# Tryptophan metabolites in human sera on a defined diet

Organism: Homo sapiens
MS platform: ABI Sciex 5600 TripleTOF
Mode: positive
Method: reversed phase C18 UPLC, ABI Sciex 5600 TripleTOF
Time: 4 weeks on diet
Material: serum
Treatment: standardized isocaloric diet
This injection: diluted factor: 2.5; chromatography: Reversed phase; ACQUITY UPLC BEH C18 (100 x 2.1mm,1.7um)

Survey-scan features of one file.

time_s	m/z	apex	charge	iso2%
961	351.341	1.2e2	-	-
961	299.289	1.1e2	-	-
961	212.223	1.1e2	-	-
961	381.340	1.1e2	-	-
961	397.279	1.1e2	-	-
961	342.819	9.9e1	-	-
961	380.335	9.6e1	-	-
961	168.155	8.8e1	-	-
961	453.368	8.7e1	-	-
961	161.148	8.5e1	-	-
961	179.161	8.3e1	-	-
961	446.422	6.9e1	-	-
964	359.356	4.8e2	1	-
964	449.415	2.8e2	1	-
964	456.370	7.6e1	-	-
964	207.198	6.2e1	-	-
964	306.195	5.9e1	-	-
966	332.331	1.3e2	-	-
966	364.259	1.2e2	-	-
966	367.341	1.0e2	-	-
966	477.370	9.7e1	-	-
966	403.324	9.3e1	-	-
966	455.363	6.0e1	-	-
968	293.318	2.1e2	-	-
968	363.331	1.9e2	-	-
968	383.360	1.7e2	-	-
968	467.354	1.4e2	-	-
968	229.166	9.0e1	-	-
968	94.072	7.4e1	-	-
968	51.013	7.0e1	-	-
968	467.866	6.5e1	-	-
968	74.065	6.1e1	-	-
968	158.978	4.1e1	-	-
971	370.356	2.6e2	2	-
971	355.831	2.1e2	-	-
971	415.358	1.7e2	-	-
971	295.185	1.7e2	-	-
971	429.307	1.6e2	-	-
971	424.322	1.5e2	-	-
971	371.147	1.1e2	-	-
973	379.328	5.8e2	-	-
973	395.375	9.7e1	-	-
973	270.308	9.5e1	-	-
973	412.830	9.3e1	-	-
973	490.414	9.2e1	-	-
973	364.854	8.9e1	-	-
973	84.966	8.0e1	-	-
973	327.115	6.3e1	-	-
973	88.119	4.2e1	-	-
975	374.347	4.8e2	-	-
975	352.361	4.5e2	-	-
975	419.365	3.7e2	-	-
975	401.313	3.1e2	-	-
975	353.364	2.0e2	-	-
975	448.400	1.6e2	-	-
975	226.203	1.6e2	-	-
975	476.374	1.1e2	-	-
975	391.830	1.1e2	-	-
975	371.206	9.0e1	-	-
975	315.289	8.9e1	-	-
975	242.309	8.4e1	-	-
975	391.365	5.6e1	-	-
978	397.803	1.3e2	-	-
978	97.961	7.2e1	-	-
978	179.125	5.6e1	-	-
980	343.828	4.3e2	2	-
980	364.301	3.3e2	-	-
980	431.332	2.8e2	-	-
980	250.280	2.7e2	-	-
980	489.546	2.3e2	-	-
980	497.395	2.2e2	-	-
980	424.827	2.2e2	-	-
980	305.284	2.1e2	-	-
980	313.178	1.8e2	-	-
980	449.379	1.6e2	-	-
980	314.308	1.6e2	-	-
980	336.216	1.5e2	-	-
980	416.832	1.3e2	-	-
980	241.278	1.3e2	-	-
980	147.130	1.3e2	-	-
980	323.185	1.2e2	-	-
980	405.421	1.2e2	-	-
980	175.165	1.2e2	-	-
980	396.381	1.2e2	-	-
980	271.144	8.5e1	-	-
980	143.121	8.3e1	-	-
982	199.190	2.4e2	-	-
982	213.208	2.2e2	-	-
982	299.292	2.2e2	-	-
982	239.262	2.0e2	-	-
982	339.223	1.7e2	-	-
982	341.220	1.6e2	-	-
982	387.299	1.5e2	-	-
982	300.180	1.5e2	-	-
982	315.211	1.4e2	-	-
982	417.352	1.4e2	-	-
982	412.824	1.3e2	-	-
982	157.137	1.3e2	-	-
982	380.256	1.1e2	-	-
982	195.194	9.6e1	-	-
982	188.073	9.5e1	-	-
982	345.323	8.9e1	-	-
982	315.294	7.9e1	-	-
982	165.107	7.6e1	-	-
982	143.972	7.2e1	-	-
982	81.076	7.1e1	-	-
982	84.003	6.8e1	-	-
982	395.412	6.8e1	-	-
984	333.314	2.9e2	-	-
984	488.401	1.6e2	-	-
984	185.172	1.6e2	-	-
984	496.399	1.5e2	-	-
984	171.155	1.5e2	-	-
984	490.422	1.5e2	-	-
984	429.364	1.1e2	-	-
984	336.168	1.0e2	-	-
984	321.249	8.9e1	-	-
987	375.334	3.8e2	-	-
987	415.328	3.6e2	-	-
987	227.224	2.2e2	-	-
987	378.312	2.2e2	-	-
987	150.142	2.1e2	-	-
987	425.333	1.7e2	-	-
987	338.316	1.5e2	-	-
987	337.821	1.4e2	-	-
987	411.317	1.3e2	-	-
987	183.157	1.3e2	-	-
987	163.127	1.2e2	-	-
987	167.159	1.0e2	-	-
987	100.965	9.7e1	-	-
987	416.837	9.4e1	-	-
987	129.102	8.8e1	-	-
987	178.177	7.7e1	-	-
987	115.103	6.2e1	-	-
987	127.159	5.9e1	-	-
989	439.394	1.2e2	-	-
991	268.293	5.6e2	1	-
991	435.323	4.9e2	1	-
991	80.055	3.4e2	-	-
991	380.318	2.5e2	-	-
991	257.274	7.4e1	-	-
991	84.051	6.8e1	-	-
991	191.199	6.1e1	-	-
994	488.541	4.9e2	-	-
994	409.317	2.5e2	-	-
994	326.343	2.1e2	-	-
994	371.270	1.6e2	-	-
994	416.333	1.5e2	-	-
994	235.194	1.4e2	-	-
994	273.198	1.3e2	-	-
994	207.197	1.2e2	-	-
994	199.113	9.6e1	-	-
994	448.444	9.2e1	-	-
994	185.133	8.5e1	-	-
994	301.175	8.1e1	-	-
994	301.108	6.5e1	-	-
996	261.250	6.1e2	-	-
996	228.220	4.4e2	-	-
996	55.045	3.9e2	-	-
996	323.234	2.9e2	-	-
996	311.291	2.2e2	-	-
996	250.206	2.1e2	-	-
996	335.189	1.6e2	-	-
996	485.442	1.4e2	-	-
996	54.036	1.2e2	-	-
996	211.192	8.6e1	-	-
996	57.056	8.5e1	-	-
996	187.079	7.4e1	-	-
996	213.169	4.5e1	-	-
998	399.354	6.3e2	1	-
998	469.445	4.2e2	1	-
998	321.352	3.9e2	-	-
998	482.462	2.7e2	1	-
998	360.366	2.5e2	1	-
998	438.430	2.0e2	-	-
998	321.316	1.7e2	-	-
998	474.378	1.6e2	-	-
998	123.128	1.3e2	-	-
998	481.372	1.3e2	-	-
998	376.336	1.1e2	-	-
998	237.209	9.8e1	-	-
998	431.368	8.5e1	-	-
1001	397.342	6.2e2	-	-
1001	257.203	3.9e2	-	-
1001	427.297	2.8e2	-	-
1001	92.044	9.4e1	-	-
1001	171.117	8.4e1	-	-
1001	367.281	8.3e1	-	-
1001	303.338	7.9e1	-	-
1001	397.807	7.9e1	-	-
1001	234.117	6.6e1	-	-
1001	111.126	4.6e1	-	-
1003	481.403	2.1e2	-	-
1003	319.337	1.5e2	-	-
1003	450.414	9.9e1	-	-
1003	229.166	5.1e1	-	-
1005	236.263	2.7e2	-	-
1005	366.278	2.0e2	-	-
1005	377.370	1.9e2	-	-
1005	123.109	1.8e2	-	-
1005	264.297	1.5e2	-	-
1005	386.797	1.4e2	-	-
1005	352.335	9.0e1	-	-
1005	412.321	7.6e1	-	-
1005	341.311	5.7e1	-	-
1007	407.398	6.3e2	-	-
1007	357.340	3.3e2	2	-
1007	421.404	2.9e2	-	-
1007	403.404	1.5e2	-	-
1007	297.277	1.2e2	-	-
1007	393.307	9.1e1	-	-
1010	361.339	2.4e2	-	-
1010	148.126	7.8e1	-	-
1012	380.320	5.2e2	-	-
1012	375.333	3.8e2	-	-
1014	463.395	3.3e2	-	-
1014	183.156	3.1e2	-	-
1014	222.170	1.7e2	-	-
1014	90.513	1.6e2	-	-
1014	69.999	1.3e2	-	-
1017	417.422	2.5e2	-	-
1017	490.418	1.7e2	-	-
1017	372.362	1.6e2	-	-
1017	421.372	1.2e2	-	-
1017	255.257	1.2e2	-	-
1017	485.380	1.2e2	-	-
1019	467.426	2.5e2	1	-
1019	391.827	1.7e2	-	-
1019	359.336	1.6e2	-	-
1019	357.188	1.5e2	-	-
1019	420.367	1.1e2	-	-
1019	365.843	9.2e1	-	-
1019	370.852	8.8e1	-	-
1019	255.225	7.1e1	-	-
1019	151.089	5.8e1	-	-
1021	492.429	1.4e2	-	-
1021	432.443	1.0e2	-	-
1024	491.430	2.5e2	-	-
1024	223.193	2.1e2	-	-
1024	277.246	1.9e2	-	-
1024	317.144	1.8e2	-	-
1024	405.419	1.7e2	-	-
1024	355.830	1.7e2	-	-
1024	167.087	1.6e2	-	-
1024	433.419	1.4e2	-	-
1024	319.232	1.1e2	-	-
1024	99.977	9.5e1	-	-
1024	188.073	8.5e1	-	-
1024	381.362	8.3e1	-	-
1024	92.044	8.2e1	-	-
1024	249.208	8.2e1	-	-
1024	389.301	7.8e1	-	-
1024	496.402	7.6e1	-	-
1024	199.117	7.0e1	-	-
1024	229.168	6.4e1	-	-
1024	352.333	5.9e1	-	-
1024	179.124	5.8e1	-	-
1024	275.190	5.0e1	-	-
1024	151.126	5.0e1	-	-
1026	167.050	3.8e2	-	-
1026	429.292	3.1e2	-	-
1026	451.432	1.9e2	-	-
1026	481.311	1.7e2	-	-
1026	419.801	8.5e1	-	-
1026	285.309	7.0e1	-	-
1026	193.141	6.6e1	-	-
1026	213.168	5.6e1	-	-
1026	334.149	5.6e1	-	-
1028	113.142	5.7e2	1	-
1028	399.817	5.3e2	2	-
1028	351.292	2.8e2	-	-
1028	332.153	1.3e2	-	-
1028	405.881	1.1e2	2	-
1028	303.260	8.5e1	-	-
1028	267.298	8.2e1	-	-
1028	373.316	7.5e1	-	-
1028	121.039	7.1e1	-	-
1028	158.978	6.8e1	-	-
1028	53.847	6.6e1	-	-
1028	213.132	6.2e1	-	-
1028	51.013	5.6e1	-	-
1028	56.015	4.5e1	-	-
1030	350.837	3.8e2	2	-
1030	280.194	3.1e2	1	-
1030	441.354	2.5e2	1	-
1030	396.372	2.4e2	-	-
1030	291.301	2.4e2	-	-
1030	337.205	2.2e2	-	-
1030	349.223	2.2e2	-	-
1030	309.315	2.1e2	-	-
1030	411.818	2.0e2	-	-
1030	447.403	1.6e2	-	-
1030	358.176	1.5e2	-	-
1030	412.827	1.3e2	-	-
1030	321.250	1.3e2	-	-
1030	328.302	1.1e2	-	-
1030	317.140	1.1e2	-	-
1030	327.117	1.0e2	-	-
1030	341.133	9.5e1	-	-
1030	301.178	9.5e1	-	-
1030	385.343	8.7e1	-	-
1030	305.280	8.3e1	-	-
1030	211.192	7.3e1	-	-
1030	251.155	7.0e1	-	-
1033	384.873	2.4e2	-	-
1033	315.214	1.1e2	-	-
1033	100.965	8.7e1	-	-
1033	234.117	8.5e1	-	-
1033	371.142	8.1e1	-	-
1033	239.264	8.0e1	-	-
1033	103.964	7.7e1	-	-
1033	220.204	7.5e1	-	-
1033	242.311	6.8e1	-	-
1033	115.103	6.5e1	-	-
1033	74.065	6.2e1	-	-
1033	88.119	4.5e1	-	-
1033	182.980	4.1e1	-	-
1035	410.812	3.8e2	2	-
1035	375.334	3.3e2	-	-
1035	447.436	2.3e2	-	-
1035	405.379	2.0e2	-	-
1035	465.414	1.8e2	-	-
1035	479.391	1.8e2	-	-
1035	313.310	1.7e2	-	-
1035	300.179	1.4e2	-	-
1035	164.159	8.5e1	-	-
1035	416.830	8.4e1	-	-
1035	488.408	8.0e1	-	-
1037	108.090	4.1e2	-	-
1037	80.055	3.1e2	-	-
1037	399.311	3.0e2	-	-
1037	311.330	2.5e2	-	-
1037	342.319	1.6e2	-	-
1037	220.136	1.2e2	-	-
1037	84.966	7.3e1	-	-
1037	97.961	6.4e1	-	-
1040	487.460	2.5e2	-	-
1040	377.349	1.9e2	-	-
1042	293.316	1.5e2	-	-
1042	97.072	5.2e1	-	-
1044	469.370	5.1e2	-	-
1044	311.327	2.3e2	-	-
1044	366.274	1.9e2	-	-
1047	198.206	4.4e2	-	-
1047	419.360	2.4e2	-	-
1047	97.109	2.3e2	-	-
1047	285.352	1.5e2	-	-
1047	340.238	1.4e2	-	-
1047	109.110	1.3e2	-	-
1047	191.198	1.1e2	-	-
1047	81.075	1.1e2	-	-
1049	212.222	4.7e2	-	-
1049	301.287	4.6e2	-	-
1049	226.241	4.1e2	-	-
1049	240.257	2.9e2	-	-
1049	184.189	2.6e2	-	-
1049	170.170	2.4e2	-	-
1049	135.128	2.0e2	-	-
1049	128.119	2.0e2	-	-
1049	142.136	1.5e2	-	-
1049	123.128	1.3e2	-	-
1049	151.163	1.3e2	-	-
1049	165.180	1.2e2	-	-
1049	111.090	8.5e1	-	-
1049	253.206	4.8e1	-	-
1049	100.084	3.9e1	-	-
1051	149.146	2.8e2	-	-
1051	156.152	2.4e2	-	-
1051	163.164	2.3e2	-	-
1051	177.181	1.7e2	-	-
1051	137.145	1.6e2	-	-
1051	125.108	1.6e2	-	-
1053	219.233	3.8e2	-	-
1053	384.871	2.0e2	-	-
1053	107.094	5.8e1	-	-
1056	495.390	4.3e2	-	-
1056	489.416	2.4e2	-	-
1056	401.387	1.7e2	-	-
1058	487.409	2.7e2	-	-
1058	419.366	2.6e2	1	-
1058	435.399	2.5e2	-	-
1058	436.394	1.7e2	-	-
1058	417.424	1.1e2	-	-
1058	271.293	9.6e1	-	-
1058	315.211	6.4e1	-	-
1060	311.182	1.8e2	-	-
1060	411.316	1.5e2	-	-
1060	349.224	1.2e2	-	-
1060	367.373	9.1e1	-	-
1060	393.258	6.8e1	-	-
1060	178.177	6.3e1	-	-
1060	102.100	5.7e1	-	-
1060	375.333	5.3e1	-	-
1063	305.192	3.5e2	-	-
1063	239.264	1.7e2	-	-
1063	165.106	1.5e2	-	-
1063	367.342	1.5e2	-	-
1063	447.431	1.4e2	-	-
1063	336.365	1.4e2	-	-
1063	394.306	1.3e2	-	-
